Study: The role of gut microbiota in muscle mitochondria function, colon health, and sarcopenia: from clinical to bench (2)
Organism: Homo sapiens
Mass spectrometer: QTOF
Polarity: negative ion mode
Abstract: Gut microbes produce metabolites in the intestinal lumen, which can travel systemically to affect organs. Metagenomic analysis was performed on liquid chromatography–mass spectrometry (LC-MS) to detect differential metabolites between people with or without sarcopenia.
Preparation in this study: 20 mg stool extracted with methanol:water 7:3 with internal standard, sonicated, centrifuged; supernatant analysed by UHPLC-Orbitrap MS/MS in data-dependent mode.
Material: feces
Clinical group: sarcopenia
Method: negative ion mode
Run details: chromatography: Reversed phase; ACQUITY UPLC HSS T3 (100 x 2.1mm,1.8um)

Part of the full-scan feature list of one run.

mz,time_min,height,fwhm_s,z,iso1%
190.072,1.20,7.2e2,2,-,-
186.077,1.20,7.1e2,3,-,-
173.082,1.20,4.6e2,6,-,-
244.044,1.20,3.2e2,2,-,-
299.889,1.20,2.6e2,2,-,-
184.062,1.21,4.7e2,6,-,-
198.040,1.21,8.3e2,6,-,-
294.974,1.21,4.9e2,4,-,-
393.893,1.21,3.4e2,20,-,-
221.987,1.23,6.6e2,5,-,-
189.088,1.23,4.8e2,3,-,-
271.924,1.23,4.6e2,5,-,-
151.887,1.23,3.3e2,10,-,-
285.880,1.24,1.3e3,4,-,-
265.077,1.24,7.6e2,3,-,-
164.058,1.24,6.8e2,4,-,-
296.007,1.24,6.7e2,3,-,-
210.940,1.24,4.5e2,4,-,-
251.987,1.24,3.9e2,4,-,-
279.890,1.24,3.4e2,2,-,-
240.994,1.25,9.0e2,4,-,-
120.038,1.25,7.7e2,3,-,-
206.021,1.25,7.3e2,5,-,-
249.903,1.25,5.3e2,4,-,-
272.928,1.25,4.0e2,3,-,-
147.977,1.25,3.5e2,3,-,-
219.012,1.25,3.4e2,4,-,-
144.066,1.25,3.0e2,2,-,-
279.858,1.26,7.2e2,4,-,-
99.009,1.26,6.5e2,5,-,-
243.882,1.26,6.4e2,5,-,-
259.130,1.26,6.3e2,8,-,-
197.068,1.26,4.6e2,4,-,-
256.960,1.26,4.4e2,4,-,-
175.972,1.26,4.4e2,3,-,-
325.941,1.26,4.0e2,3,-,-
194.967,1.26,3.9e2,4,-,-
119.035,1.26,3.2e2,7,-,-
277.860,1.26,9.1e2,3,-,-
176.034,1.26,8.1e2,5,-,-
293.997,1.26,2.8e2,3,-,-
127.871,1.27,1.2e3,22,-,-
241.884,1.27,9.2e2,5,-,-
175.061,1.27,4.9e2,13,-,-
202.036,1.27,2.8e2,3,-,-
147.067,1.28,7.5e2,6,-,-
193.816,1.28,4.1e2,10,-,-
319.889,1.28,4.0e2,3,-,-
59.015,1.28,3.6e2,6,-,-
179.002,1.28,2.9e2,3,-,-
389.905,1.29,5.8e2,3,-,-
317.892,1.29,5.6e2,3,-,-
150.042,1.29,4.1e2,2,-,-
265.040,1.29,3.9e2,2,-,-
267.073,1.30,1.1e3,4,-,-
263.044,1.30,1.1e3,4,-,-
353.929,1.30,7.7e2,3,-,-
351.931,1.31,8.4e2,3,-,-
387.908,1.31,6.7e2,3,-,-
257.077,1.31,5.0e2,3,-,-
287.088,1.31,3.3e2,2,-,-
229.902,1.31,7.2e2,4,-,-
282.083,1.31,6.8e2,3,-,-
172.062,1.31,2.4e2,4,-,-
201.124,1.32,3.4e2,3,-,-
142.051,1.33,6.6e2,3,-,-
210.088,1.33,4.4e2,2,-,-
81.954,1.34,6.8e2,6,-,-
173.045,1.34,4.7e2,5,-,-
261.964,1.34,3.8e2,3,-,-
180.831,1.35,3.4e2,11,-,-
232.975,1.35,3.4e2,3,-,-
262.039,1.36,3.3e2,4,-,-
167.882,1.36,3.0e2,6,-,-
181.036,1.37,7.1e2,5,-,-
140.035,1.37,3.5e2,18,-,-
167.909,1.37,3.0e2,4,-,-
128.036,1.37,2.9e2,4,-,-
157.863,1.39,4.0e2,17,-,-
119.948,1.39,3.7e2,7,-,-
197.032,1.40,4.6e2,5,-,-
129.056,1.40,3.4e2,12,-,-
1061.337,1.40,3.2e2,2,-,-
185.876,1.41,4.0e2,15,-,-
125.036,1.42,4.7e2,4,-,-
186.856,1.43,4.3e2,14,-,-
135.031,1.44,1.0e3,5,-,-
115.040,1.44,9.5e2,6,-,-
287.054,1.44,5.9e2,5,-,-
215.140,1.44,4.4e2,5,-,-
259.816,1.45,5.1e2,27,-,-
371.027,1.45,3.8e2,3,-,-
142.051,1.46,4.1e2,6,-,-
158.082,1.46,3.9e2,6,-,-
145.862,1.46,3.8e2,25,-,-
144.066,1.46,3.6e2,4,-,-
245.869,1.46,3.4e2,3,-,-
319.908,1.46,6.2e2,4,-,-
150.042,1.46,5.4e2,5,-,-
128.036,1.46,3.7e2,10,-,-
